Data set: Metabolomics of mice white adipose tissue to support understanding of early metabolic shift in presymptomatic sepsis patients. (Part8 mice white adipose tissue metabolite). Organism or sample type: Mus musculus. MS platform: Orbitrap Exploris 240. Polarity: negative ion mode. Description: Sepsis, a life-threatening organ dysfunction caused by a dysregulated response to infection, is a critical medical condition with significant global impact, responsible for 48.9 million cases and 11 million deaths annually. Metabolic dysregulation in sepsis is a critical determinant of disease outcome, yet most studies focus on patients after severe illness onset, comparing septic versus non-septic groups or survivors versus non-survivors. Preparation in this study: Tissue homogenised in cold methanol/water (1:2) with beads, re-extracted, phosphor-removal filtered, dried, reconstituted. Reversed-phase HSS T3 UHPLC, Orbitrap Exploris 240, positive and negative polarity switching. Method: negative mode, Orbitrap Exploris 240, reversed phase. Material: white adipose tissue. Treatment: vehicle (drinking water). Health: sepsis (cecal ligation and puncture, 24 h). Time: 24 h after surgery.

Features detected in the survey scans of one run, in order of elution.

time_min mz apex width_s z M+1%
1.52 205.840 3.8e5 3 - -
1.52 183.848 3.2e5 3 - -
1.52 197.808 2.5e5 3 - -
1.52 185.845 2.3e5 3 - -
1.52 197.902 2.2e5 4 - -
1.52 565.048 2.1e5 4 1 15
1.52 178.880 2.0e5 3 - -
1.52 219.845 2.0e5 3 - -
1.52 347.911 1.9e5 3 - -
1.52 159.869 1.5e5 3 - -
1.52 221.842 1.5e5 3 - -
1.52 163.847 1.4e5 3 - -
1.52 255.822 1.3e5 3 - -
1.52 257.819 1.3e5 3 - -
1.52 199.805 1.2e5 3 - -
1.52 209.834 1.2e5 3 - -
1.52 349.908 1.2e5 3 - -
1.52 229.874 1.1e5 3 - -
1.52 311.934 1.1e5 3 - -
1.52 329.900 1.0e5 3 - -
1.52 257.915 9.5e4 3 - -
1.52 128.878 9.0e4 4 - -
1.52 193.877 8.4e4 3 - -
1.52 136.910 8.3e4 3 - -
1.52 199.899 8.1e4 3 - -
1.52 239.903 7.6e4 3 - -
1.52 123.902 6.7e4 4 - -
1.52 149.887 6.6e4 3 - -
1.52 180.879 6.4e4 3 - -
1.52 180.900 6.4e4 3 - -
1.52 153.913 6.3e4 3 - -
1.53 137.899 2.1e5 5 - -
1.53 238.875 1.8e5 2 - -
1.53 161.850 1.5e5 3 - -
1.53 228.846 1.3e5 2 - -
1.53 100.934 1.1e5 3 - -
1.53 148.879 1.1e5 2 - -
1.53 248.904 7.4e4 2 - -
1.53 293.923 6.7e4 3 - -
1.53 331.897 6.2e4 3 - -
1.53 323.023 5.8e4 9 - -
1.54 302.055 2.5e5 3 - -
1.54 116.929 1.9e5 17 - -
1.54 337.039 1.0e5 9 - -
1.55 145.062 4.2e5 2 - -
1.55 244.167 3.8e5 2 - -
1.55 243.062 3.7e5 2 - -
1.55 159.077 3.5e5 3 - -
1.55 203.067 3.1e5 3 - -
1.55 260.089 3.0e5 4 - -
1.55 199.072 2.9e5 2 - -
1.55 248.071 2.9e5 2 - -
1.55 232.931 2.9e5 3 - -
1.55 250.003 2.4e5 3 - -
1.55 233.078 2.1e5 4 - -
1.55 175.025 2.1e5 3 - -
1.55 274.177 2.0e5 2 - -
1.55 274.141 1.7e5 4 - -
1.55 170.941 1.6e5 56 - -
1.55 338.110 1.5e5 2 - -
1.55 246.110 1.5e5 4 - -
1.55 157.931 1.5e5 3 - -
1.55 205.035 1.4e5 3 - -
1.55 128.035 1.4e5 3 - -
1.55 403.184 1.2e5 2 - -
1.55 229.937 1.1e5 3 - -
1.55 229.987 1.0e5 3 - -
1.55 143.952 1.0e5 3 - -
1.55 295.031 1.0e5 2 - -
1.55 290.099 1.0e5 2 - -
1.55 185.947 9.9e4 3 - -
1.55 377.049 9.8e4 2 - -
1.55 160.062 9.0e4 3 - -
1.55 274.985 7.6e4 2 - -
1.56 71.014 4.2e5 3 - -
1.56 85.029 3.5e5 3 - -
1.56 102.949 2.7e5 5 - -
1.56 210.983 2.1e5 3 - -
1.56 219.015 2.1e5 3 - -
1.56 229.048 2.0e5 2 - -
1.56 236.005 1.8e5 5 - -
1.56 331.948 1.6e5 3 - -
1.56 237.025 1.6e5 3 - -
1.56 355.009 1.2e5 4 - -
1.56 83.014 1.2e5 3 - -
1.56 479.000 1.1e5 3 - -
1.56 113.989 1.1e5 5 - -
1.56 162.983 9.2e4 24 - -
1.56 145.014 7.4e4 3 - -
1.56 147.030 6.3e4 3 - -
1.57 383.047 2.3e5 3 - -
1.57 435.958 1.7e5 5 - -
1.57 272.934 1.1e5 4 - -
1.57 253.131 6.7e4 3 - -
1.59 471.935 1.6e5 3 - -
1.59 289.937 1.5e5 8 - -
1.59 306.989 1.1e5 5 - -
1.59 335.942 9.3e4 9 - -
1.59 453.925 8.1e4 3 - -
1.59 351.861 7.3e4 3 - -
